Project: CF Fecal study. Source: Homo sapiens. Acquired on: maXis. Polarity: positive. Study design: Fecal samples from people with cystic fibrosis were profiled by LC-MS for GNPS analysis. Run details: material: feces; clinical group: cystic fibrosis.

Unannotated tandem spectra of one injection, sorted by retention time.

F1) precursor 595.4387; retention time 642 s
297.2781: 100; 595.4333: 22; 247.2424: 22; 265.2533: 18; 298.2848: 17; 310.3131: 14; 576.5729: 10; 135.1148: 8; 121.0998: 8; 593.5953: 7; 205.2005: 7; 177.1666: 6; 395.3634: 6; 396.3702: 5

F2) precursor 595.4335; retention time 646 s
297.2781: 100; 595.4354: 21; 265.2559: 21; 298.2800: 16; 151.0737: 14; 163.1454: 12; 247.2431: 11; 266.2563: 11; 313.2771: 11; 417.3715: 10; 121.1017: 9; 310.3084: 9; 264.2710: 8; 279.2329: 8

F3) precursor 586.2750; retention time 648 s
299.1394: 100; 300.1415: 31; 584.2628: 17; 286.1320: 10; 227.1139: 7; 224.1116: 5; 133.0994: 5; 211.0934: 3; 212.1299: 3; 504.3536: 3; 271.1460: 3; 285.1161: 3; 257.1325: 3; 159.0828: 3

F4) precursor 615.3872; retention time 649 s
615.3874: 100; 199.0221: 27; 151.0737: 12; 138.0544: 9; 168.0666: 9; 613.4478: 8; 162.9999: 8; 264.2672: 6; 359.0263: 6; 204.0902: 5

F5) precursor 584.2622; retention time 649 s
299.1385: 100; 300.1423: 17; 584.2614: 14; 286.1312: 9; 271.1435: 8; 227.1148: 8; 301.1483: 8; 271.1069: 6; 504.3600: 5; 297.2734: 4; 241.1326: 4; 284.1166: 4; 211.0826: 3; 298.2830: 3

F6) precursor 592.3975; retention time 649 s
151.0754: 100; 416.3648: 66; 417.3710: 59; 175.0757: 43; 557.3859: 28; 217.0856: 25; 482.3754: 25; 418.3733: 22; 216.0778: 17; 297.2787: 13; 191.1046: 13; 558.3879: 11; 152.0783: 11; 247.0932: 10

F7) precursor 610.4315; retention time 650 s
151.0760: 100; 417.3725: 96; 418.3746: 24; 557.3843: 18; 194.0614: 17; 141.0154: 11; 441.3720: 10; 610.4271: 9; 152.0781: 9; 175.0747: 8; 217.0863: 7; 482.3645: 7; 113.0275: 7; 264.2672: 7

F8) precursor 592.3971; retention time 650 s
151.0751: 100; 416.3642: 84; 217.0866: 44; 417.3684: 40; 175.0752: 26; 152.0784: 20; 418.3745: 19; 557.3830: 16; 482.3755: 14; 150.0685: 13; 247.0936: 13; 441.3739: 13; 191.1060: 11; 558.3846: 8

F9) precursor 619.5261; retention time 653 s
619.5252: 100; 617.4764: 67; 616.5794: 9; 539.9999: 8; 616.4603: 8; 331.9514: 8; 617.3932: 6; 475.9950: 6; 615.4512: 6; 339.2461: 5; 264.2691: 5; 616.3947: 5; 557.9916: 5

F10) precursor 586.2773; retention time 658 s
299.1388: 100; 301.1544: 91; 586.2784: 57; 288.1472: 35; 300.1413: 28; 584.2602: 27; 286.1321: 22; 302.1558: 18; 287.1371: 16; 289.1498: 14; 271.1091: 11; 211.0854: 10; 226.1105: 10; 273.1574: 6

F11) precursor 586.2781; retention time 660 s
299.1378: 100; 301.1555: 80; 586.2800: 32; 286.1294: 26; 584.2590: 20; 288.1453: 17; 300.1420: 16; 273.1234: 13; 273.1622: 11; 302.1566: 10; 253.0942: 9; 271.1063: 9; 287.1307: 9; 259.1114: 9

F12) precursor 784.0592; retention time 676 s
184.0733: 100; 117.0889: 4; 185.0776: 3

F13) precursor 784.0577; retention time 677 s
184.0740: 100; 185.0776: 5; 117.0909: 3

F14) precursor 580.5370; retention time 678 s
297.2792: 100; 265.2531: 49; 247.2432: 33; 298.2821: 29; 149.1311: 19; 266.2527: 16; 121.0993: 15; 135.1176: 11; 150.1344: 11; 577.5056: 10; 163.1449: 9; 278.2840: 8; 209.1932: 8; 560.4648: 8

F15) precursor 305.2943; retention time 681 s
305.2940: 100; 123.0933: 23; 290.2682: 8; 149.1063: 6; 122.0820: 5

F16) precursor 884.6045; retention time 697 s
884.6061: 100; 343.1348: 4

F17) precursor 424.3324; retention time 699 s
165.0910: 100; 424.3316: 30; 191.1061: 27; 273.1832: 16; 205.1227: 12; 107.0841: 11; 206.1259: 11; 109.0985: 10; 231.1374: 10; 177.0978: 10; 149.1342: 8; 135.1145: 8; 203.1853: 7; 257.1891: 7

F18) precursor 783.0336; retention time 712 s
184.0730: 100; 203.1261: 17; 264.2701: 17; 766.6616: 14; 783.0234: 14; 242.2818: 10; 145.0831: 8; 767.6693: 7; 261.1662: 7; 399.2307: 6; 233.1757: 5; 779.5610: 5; 780.5518: 5; 200.1212: 4

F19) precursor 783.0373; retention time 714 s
184.0732: 100; 783.0331: 18; 781.0645: 17; 264.2668: 13; 203.1263: 10; 780.5450: 9; 766.6528: 9; 149.0959: 7; 767.6635: 6; 242.2825: 6; 255.2327: 6; 345.2286: 5; 117.0905: 5; 475.2862: 5

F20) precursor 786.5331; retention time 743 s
124.0869: 100; 184.0726: 49; 125.0852: 10; 551.3278: 8; 663.4598: 7; 125.0010: 6; 496.2677: 5; 123.0904: 5

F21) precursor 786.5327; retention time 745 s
124.0866: 100; 184.0722: 33; 663.4493: 11; 123.0888: 10; 125.0837: 6; 495.2665: 5; 664.4587: 5; 184.1009: 4; 126.0788: 4; 551.3327: 3; 496.2695: 3

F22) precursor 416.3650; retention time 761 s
151.0755: 100; 416.3648: 67; 152.0797: 13; 150.0675: 13; 191.1065: 10; 177.0897: 5; 123.0793: 3; 122.0716: 3; 137.0600: 2

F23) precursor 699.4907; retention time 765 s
699.4880: 100; 427.2509: 16; 669.4717: 13; 670.4835: 10; 428.3070: 8; 287.1940: 7; 409.2433: 7; 244.1674: 6; 428.2576: 6; 457.2741: 6; 369.2462: 6; 150.0116: 5; 373.2775: 5

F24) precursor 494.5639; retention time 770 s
494.5643: 100; 492.5517: 4

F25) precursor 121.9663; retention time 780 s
121.9669: 100; 105.9513: 68; 107.0644: 47

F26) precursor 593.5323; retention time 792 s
593.5286: 100; 297.2890: 15; 573.4813: 13; 590.5171: 13; 294.2473: 13; 247.2453: 10; 591.4987: 10; 293.2452: 10; 279.2314: 10; 109.1032: 10

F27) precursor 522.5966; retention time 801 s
522.5975: 100; 464.5187: 3

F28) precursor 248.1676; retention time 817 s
124.0870: 100; 165.1123: 15; 148.0874: 13; 125.0888: 10; 206.1387: 10; 189.1129: 8; 107.0597: 6; 149.0939: 4; 118.0853: 3; 248.1685: 2; 231.1196: 2; 230.1434: 2

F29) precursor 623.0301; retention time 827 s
623.0349: 100; 540.0150: 67; 351.9585: 57; 393.9726: 56; 477.9883: 56; 455.9773: 55; 354.9432: 48; 475.9935: 48; 558.0192: 47; 353.9539: 45; 415.9682: 36; 558.0894: 35; 413.9799: 35; 349.9668: 32

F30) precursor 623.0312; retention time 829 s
540.0087: 100; 623.0325: 91; 477.9872: 74; 558.0150: 54; 331.9507: 53; 475.9959: 49; 393.9711: 49; 455.9922: 41; 269.9343: 41; 415.9710: 37; 125.9908: 34; 413.9823: 31; 271.9290: 31; 478.9901: 31

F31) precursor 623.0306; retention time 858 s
540.0092: 100; 623.0312: 96; 558.0142: 58; 393.9641: 45; 475.9938: 44; 455.9809: 39; 520.0024: 33; 331.9568: 30; 391.9732: 29; 248.9748: 27; 559.0237: 25; 477.9906: 24; 415.9754: 22; 248.9180: 22

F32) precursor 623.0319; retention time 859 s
540.0035: 100; 623.0352: 85; 393.9731: 77; 415.9732: 58; 558.0149: 53; 349.9638: 51; 455.9836: 46; 477.9915: 46; 373.9791: 37; 541.0011: 37; 246.9201: 37; 287.9412: 37; 329.9588: 33; 336.9460: 33

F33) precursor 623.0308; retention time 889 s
623.0295: 100; 540.0054: 85; 558.0217: 41; 393.9649: 37; 415.9677: 33; 332.0163: 31; 291.9326: 29; 477.9901: 28; 245.9385: 26; 351.9630: 26; 413.9754: 24; 476.0644: 22; 476.9977: 20; 329.9550: 19

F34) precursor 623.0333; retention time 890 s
623.0312: 100; 540.0065: 54; 455.9858: 52; 393.9707: 48; 125.9914: 42; 331.9526: 39; 558.0117: 37; 477.9900: 35; 413.9745: 32; 291.9380: 25; 248.9831: 23; 415.9789: 23; 353.9589: 20; 478.9722: 19
